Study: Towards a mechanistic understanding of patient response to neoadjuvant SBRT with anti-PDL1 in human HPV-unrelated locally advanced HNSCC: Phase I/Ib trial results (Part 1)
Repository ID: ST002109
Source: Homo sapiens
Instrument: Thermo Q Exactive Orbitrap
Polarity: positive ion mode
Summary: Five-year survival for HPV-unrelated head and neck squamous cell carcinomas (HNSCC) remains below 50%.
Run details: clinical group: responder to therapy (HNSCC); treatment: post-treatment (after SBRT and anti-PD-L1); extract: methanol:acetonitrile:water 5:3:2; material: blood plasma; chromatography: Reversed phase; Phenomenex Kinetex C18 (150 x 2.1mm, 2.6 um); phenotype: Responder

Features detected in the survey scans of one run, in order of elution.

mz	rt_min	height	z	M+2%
75.045	1.53	2.6e4	-	-
150.055	1.53	2.5e4	-	-
200.072	1.54	6.6e4	-	-
227.983	1.54	6.1e4	-	-
162.998	1.54	3.2e4	-	-
193.122	1.54	3.1e4	-	-
197.117	1.54	2.8e4	-	-
169.035	1.54	2.7e4	-	-
266.139	1.54	2.5e4	-	-
221.051	1.54	1.0e5	-	-
130.967	1.54	7.3e4	-	-
89.072	1.54	2.6e4	-	-
159.065	1.54	2.4e4	-	-
171.065	1.54	2.3e4	-	-
125.043	1.55	2.9e4	-	-
323.980	1.57	1.1e5	-	-
156.042	1.57	8.5e4	-	-
215.043	1.57	4.6e4	-	-
261.039	1.57	4.5e4	-	-
172.170	1.57	2.6e4	-	-
544.071	1.58	3.5e4	-	-
167.070	1.59	6.4e4	-	-
241.179	1.59	2.6e4	-	-
94.547	1.59	3.0e4	-	-
211.169	1.59	2.9e4	-	-
168.055	1.59	2.9e4	-	-
309.986	1.60	4.4e4	-	-
482.154	1.60	3.2e4	-	-
297.019	1.60	2.4e4	-	-
368.994	1.62	2.9e4	-	-
263.149	1.62	2.5e4	-	-
306.014	1.62	4.0e4	-	-
159.065	1.62	2.7e4	-	-
133.101	1.62	2.5e4	-	-
108.045	1.64	8.6e4	-	-
210.061	1.64	3.5e4	-	-
374.098	1.64	3.2e4	-	-
109.065	1.64	2.5e4	-	-
77.043	1.64	2.5e4	-	-
244.014	1.65	1.1e5	-	-
121.040	1.65	6.8e4	-	-
286.008	1.67	2.9e4	-	-
143.034	1.67	2.5e5	-	-
522.089	1.67	2.0e5	-	-
187.096	1.67	1.2e5	-	-
213.149	1.67	3.9e4	-	-
112.067	1.67	3.3e4	-	-
201.148	1.67	3.1e4	-	-
128.043	1.68	7.5e4	-	-
210.112	1.68	4.9e4	-	-
166.050	1.68	3.8e4	-	-
202.107	1.68	3.7e4	-	-
482.154	1.68	3.0e4	-	-
129.102	1.68	7.0e4	-	-
83.050	1.68	4.0e4	-	-
167.082	1.68	3.7e4	-	-
145.041	1.68	3.3e4	-	-
165.091	1.68	2.9e4	-	-
71.050	1.68	2.8e4	-	-
276.004	1.69	6.9e4	-	-
175.031	1.69	6.5e4	-	-
142.050	1.69	5.7e4	-	-
168.016	1.69	4.4e4	-	-
391.284	1.69	4.3e4	-	-
324.001	1.69	4.1e4	-	-
101.035	1.69	3.0e4	-	-
355.025	1.70	7.8e4	-	-
100.051	1.70	5.7e4	-	-
168.123	1.70	5.6e4	-	-
137.096	1.70	4.2e4	-	-
110.522	1.70	4.1e4	-	-
182.058	1.70	3.8e4	-	-
94.066	1.70	3.8e4	-	-
115.087	1.70	2.8e4	-	-
80.025	1.70	2.8e4	-	-
331.054	1.70	2.0e5	-	-
434.169	1.70	1.4e5	1	-
178.084	1.70	1.2e5	-	-
349.017	1.70	1.1e5	-	-
354.040	1.70	1.0e5	-	-
191.103	1.70	9.6e4	-	-
171.102	1.70	7.4e4	-	-
393.002	1.70	6.7e4	-	-
391.108	1.70	6.3e4	-	-
241.216	1.70	6.3e4	-	-
155.070	1.70	5.7e4	-	-
130.069	1.70	5.2e4	-	-
523.092	1.70	5.1e4	-	-
123.117	1.70	4.6e4	-	-
112.051	1.70	4.4e4	-	-
297.242	1.70	3.6e4	-	-
351.013	1.70	3.6e4	-	-
200.091	1.70	3.4e4	-	-
539.146	1.70	3.3e4	-	-
345.017	1.70	3.1e4	-	-
406.138	1.70	3.1e4	-	-
240.180	1.71	1.6e5	-	-
120.081	1.71	1.1e5	-	-
247.129	1.71	9.7e4	-	-
133.086	1.71	7.9e4	-	-
225.043	1.71	7.8e4	-	-
100.113	1.71	7.7e4	-	-
227.064	1.71	7.2e4	-	-
217.105	1.71	6.8e4	-	-
156.991	1.71	5.8e4	-	-
612.162	1.71	4.2e4	-	-
510.186	1.71	4.1e4	-	-
107.071	1.71	3.9e4	-	-
199.133	1.71	3.9e4	-	-
192.138	1.71	7.1e4	-	-
126.091	1.72	1.6e5	-	-
125.107	1.72	6.2e4	-	-
299.258	1.72	4.7e4	-	-
201.076	1.72	3.5e4	-	-
219.043	1.72	1.9e5	-	-
150.128	1.72	7.0e4	-	-
95.061	1.72	5.9e4	-	-
158.037	1.72	5.0e4	-	-
203.081	1.72	5.0e4	-	-
194.081	1.72	4.3e4	-	-
304.175	1.73	2.5e5	-	-
629.195	1.73	2.5e5	-	-
130.065	1.73	2.0e5	-	-
206.094	1.73	1.7e5	-	-
170.060	1.73	1.7e5	-	-
143.073	1.73	1.4e5	-	-
117.058	1.73	1.1e5	-	-
103.051	1.73	1.0e5	-	-
324.217	1.73	1.0e5	-	-
127.076	1.73	8.6e4	-	-
284.206	1.73	8.6e4	-	-
116.053	1.73	6.5e4	-	-
172.206	1.73	5.0e4	-	-
179.118	1.73	2.1e5	-	-
195.113	1.73	1.9e5	-	-
556.173	1.73	1.7e5	-	-
331.044	1.73	1.6e5	-	-
122.097	1.73	1.2e5	-	-
537.149	1.73	1.0e5	1	-
89.060	1.73	9.3e4	-	-
509.189	1.73	8.3e4	-	-
703.213	1.73	8.2e4	-	-
229.118	1.73	7.5e4	-	-
469.177	1.73	7.4e4	-	-
356.070	1.73	6.8e4	-	-
127.087	1.73	5.9e4	-	-
85.066	1.73	5.5e4	-	-
150.055	1.73	5.5e4	-	-
145.097	1.73	5.3e4	-	-
447.117	1.73	4.7e4	-	-
110.522	1.73	4.2e4	-	-
158.118	1.74	2.4e5	-	-
295.129	1.74	2.3e5	-	-
219.123	1.74	2.1e5	-	-
178.134	1.74	1.9e5	-	-
196.060	1.74	1.9e5	-	-
121.029	1.74	1.7e5	-	-
102.536	1.74	1.4e5	-	-
186.539	1.74	1.4e5	-	-
244.154	1.74	1.0e5	-	-
143.082	1.74	9.4e4	-	-
464.084	1.74	8.9e4	-	-
167.999	1.74	8.1e4	-	-
143.107	1.74	7.7e4	-	-
156.102	1.74	6.4e4	-	-
168.077	1.74	6.3e4	-	-
109.522	1.74	6.0e4	-	-
128.062	1.74	4.7e4	-	-
629.104	1.74	4.7e4	-	-
97.040	1.74	4.6e4	-	-
582.207	1.75	2.4e5	1	35
147.076	1.75	2.3e5	-	-
129.055	1.75	2.0e5	-	-
69.046	1.75	1.9e5	-	-
203.066	1.75	1.6e5	-	-
233.077	1.75	1.4e5	-	-
217.082	1.75	1.4e5	-	-
332.206	1.75	1.3e5	-	-
264.180	1.75	1.2e5	-	-
72.045	1.75	1.2e5	-	-
144.175	1.75	1.1e5	-	-
369.024	1.75	1.1e5	-	-
127.050	1.75	1.0e5	-	-
143.070	1.75	1.0e5	-	-
580.094	1.75	9.5e4	-	-
125.096	1.75	9.5e4	-	-
314.180	1.75	9.4e4	-	-
89.507	1.75	9.3e4	-	-
141.091	1.75	8.8e4	-	-
99.081	1.75	8.8e4	-	-
137.060	1.75	7.8e4	-	-
169.086	1.75	7.2e4	-	-
75.101	1.75	6.9e4	-	-
157.122	1.75	6.3e4	-	-
73.533	1.75	6.2e4	-	-
141.066	1.75	5.5e4	-	-
183.102	1.75	5.4e4	-	-
94.547	1.75	5.2e4	-	-
170.118	1.75	5.1e4	-	-
164.071	1.75	4.5e4	-	-
142.123	1.75	4.3e4	-	-
367.991	1.75	2.6e5	-	-
268.104	1.75	2.3e5	-	-
302.019	1.75	2.3e5	-	-
390.139	1.75	2.3e5	-	-
355.070	1.75	2.1e5	-	-
337.014	1.75	2.1e5	-	-
81.521	1.75	2.0e5	-	-
257.074	1.75	2.0e5	-	-
123.041	1.75	2.0e5	-	-
342.014	1.75	2.0e5	-	-
508.188	1.75	1.9e5	-	-
176.055	1.75	1.8e5	-	-
378.041	1.75	1.7e5	-	-
630.192	1.75	1.7e5	1	-
195.993	1.75	1.5e5	-	-
80.050	1.75	1.4e5	-	-
159.083	1.75	1.4e5	-	-
656.225	1.75	1.4e5	1	42
383.982	1.75	1.4e5	-	-
337.062	1.75	1.4e5	-	-
327.201	1.75	1.3e5	-	-
125.071	1.75	1.3e5	-	-
702.213	1.75	1.3e5	-	-
208.039	1.75	1.3e5	-	-
283.263	1.75	1.2e5	-	-
370.023	1.75	1.2e5	-	-
97.992	1.75	1.1e5	-	-
363.035	1.75	1.1e5	-	-
245.186	1.75	1.0e5	-	-
131.053	1.75	1.0e5	-	-
168.065	1.75	1.0e5	-	-
236.149	1.75	9.4e4	-	-
140.071	1.75	8.8e4	-	-
95.044	1.75	8.3e4	-	-
128.107	1.75	8.3e4	-	-
196.154	1.75	8.2e4	-	-
175.071	1.75	7.7e4	-	-
209.053	1.75	7.6e4	-	-
111.541	1.75	7.2e4	-	-
123.081	1.75	6.8e4	-	-
149.071	1.75	6.8e4	-	-
285.040	1.75	6.6e4	-	-
169.122	1.75	6.4e4	-	-
195.138	1.75	6.0e4	-	-
268.978	1.75	6.0e4	-	-
125.060	1.75	5.6e4	-	-
185.117	1.75	5.2e4	-	-
151.112	1.75	5.1e4	-	-
122.072	1.75	4.9e4	-	-
117.091	1.75	4.4e4	-	-
263.149	1.75	4.3e4	-	-
357.066	1.75	4.1e4	-	-
263.139	1.76	2.1e5	-	-
287.149	1.76	1.1e5	-	-
135.102	1.76	9.7e4	-	-
298.082	1.76	9.2e4	-	-
137.065	1.76	7.5e4	-	-
264.090	1.76	6.8e4	-	-
122.060	1.76	6.6e4	-	-
155.154	1.76	6.1e4	-	-
174.128	1.76	5.6e4	-	-
168.123	1.76	5.2e4	-	-
130.159	1.76	1.9e5	-	-
476.306	1.76	1.3e5	-	-
160.133	1.77	1.5e5	-	-
94.546	1.77	5.6e4	-	-
125.015	1.77	1.0e5	-	-
181.122	1.77	5.2e4	-	-
943.051	1.78	2.2e5	-	-
259.009	1.78	2.2e5	-	-
829.822	1.78	1.9e5	-	-
737.842	1.78	1.4e5	-	-
197.128	1.78	1.4e5	-	-
287.100	1.78	1.1e5	-	-
737.507	1.78	2.4e5	-	-
664.058	1.78	2.3e5	-	-
663.958	1.78	2.1e5	-	-
663.858	1.78	2.0e5	-	-
943.154	1.78	1.4e5	-	-
664.259	1.78	1.3e5	-	-
829.947	1.78	1.3e5	-	-
283.008	1.78	1.2e5	-	-
260.186	1.79	2.5e5	-	-
737.730	1.79	2.3e5	-	-
171.138	1.79	1.6e5	-	-
85.085	1.79	8.9e4	-	-
453.343	1.80	1.7e5	-	-
118.032	1.80	1.0e5	-	-
274.092	1.80	2.3e5	-	-
186.076	1.80	1.2e5	-	-
366.139	1.81	1.3e5	-	-
292.102	1.81	1.1e5	-	-
211.144	1.83	2.1e5	-	-
239.091	1.83	1.9e5	-	-
185.165	1.83	1.6e5	-	-
152.071	1.83	1.0e5	-	-
204.105	1.83	8.8e4	-	-
257.074	1.83	8.4e4	-	-
187.096	1.83	8.3e4	-	-
288.004	1.83	8.3e4	-	-
203.066	1.83	8.2e4	-	-
179.091	1.83	7.6e4	-	-
247.092	1.83	7.2e4	-	-
331.054	1.83	6.7e4	-	-
147.056	1.83	6.5e4	-	-
166.086	1.83	8.3e4	-	-
169.122	1.83	7.8e4	-	-
227.154	1.84	1.3e5	-	-
97.992	1.84	8.7e4	-	-
99.045	1.84	8.1e4	-	-
125.096	1.84	7.8e4	-	-
125.986	1.84	7.0e4	-	-
225.139	1.84	6.9e4	-	-
125.082	1.84	6.0e4	-	-
175.071	1.84	5.7e4	-	-
206.085	1.84	5.5e4	-	-
227.128	1.84	4.3e4	-	-
172.133	1.85	2.0e5	-	-
177.127	1.85	2.0e5	-	-
251.185	1.85	1.4e5	-	-
109.102	1.85	1.4e5	-	-
388.196	1.85	1.3e5	-	-
151.035	1.85	1.1e5	-	-
164.067	1.85	1.0e5	-	-
129.055	1.85	9.7e4	-	-
182.985	1.85	9.6e4	-	-
125.071	1.85	8.7e4	-	-
135.081	1.85	8.6e4	-	-
109.522	1.85	7.5e4	-	-
156.991	1.85	7.2e4	-	-
236.149	1.85	6.9e4	-	-
299.149	1.85	6.7e4	-	-
123.049	1.85	6.6e4	-	-
85.067	1.85	6.5e4	-	-
111.044	1.85	6.3e4	-	-
371.170	1.85	6.1e4	-	-
94.547	1.85	5.7e4	-	-
95.086	1.85	5.6e4	-	-
158.081	1.85	5.6e4	-	-
115.074	1.85	5.6e4	-	-
176.055	1.85	5.1e4	-	-
139.075	1.85	4.9e4	-	-
241.105	1.85	4.8e4	-	-
180.102	1.85	4.5e4	-	-
178.085	1.85	4.4e4	-	-
195.993	1.85	1.1e5	-	-
371.327	1.85	7.8e4	-	-
271.165	1.85	7.2e4	-	-
300.217	1.85	7.2e4	-	-
94.546	1.85	6.6e4	-	-
383.983	1.85	6.5e4	-	-
140.071	1.85	6.5e4	-	-
171.102	1.85	5.7e4	-	-
370.024	1.85	5.6e4	-	-
180.044	1.85	5.5e4	-	-
124.051	1.85	5.2e4	-	-
100.051	1.85	5.1e4	-	-
89.508	1.85	4.9e4	-	-
464.192	1.86	1.2e5	-	-
206.081	1.86	8.7e4	-	-
332.243	1.86	7.6e4	-	-
134.060	1.86	3.7e4	-	-
186.222	1.87	8.1e4	-	-
141.091	1.87	7.0e4	-	-
173.078	1.87	6.4e4	-	-
168.066	1.87	6.0e4	-	-
241.180	1.87	5.0e4	-	-
167.056	1.87	4.8e4	-	-
481.157	1.87	4.3e4	-	-
227.175	1.87	4.2e4	-	-
146.060	1.87	2.1e5	-	-
111.021	1.87	2.1e5	-	-
90.092	1.87	1.3e5	-	-
81.071	1.87	1.1e5	-	-
144.102	1.87	7.9e4	-	-
198.149	1.87	7.4e4	-	-
135.117	1.87	7.3e4	-	-
227.164	1.87	7.1e4	-	-
127.050	1.87	6.5e4	-	-
139.050	1.87	6.3e4	-	-
271.227	1.87	6.3e4	-	-
200.972	1.87	5.1e4	-	-
356.070	1.87	5.0e4	-	-
98.072	1.87	4.5e4	-	-
312.217	1.88	1.5e5	-	-
103.051	1.88	1.1e5	-	-
702.213	1.88	9.8e4	1	48
145.122	1.88	6.3e4	-	-
196.154	1.88	6.3e4	-	-
73.533	1.88	6.1e4	-	-
96.045	1.88	6.0e4	-	-
183.102	1.88	5.7e4	-	-
297.242	1.88	5.5e4	-	-
390.112	1.88	5.5e4	-	-
362.217	1.88	5.3e4	-	-
122.060	1.88	5.0e4	-	-
334.186	1.88	4.9e4	-	-
162.076	1.88	4.8e4	-	-
122.072	1.88	4.3e4	-	-
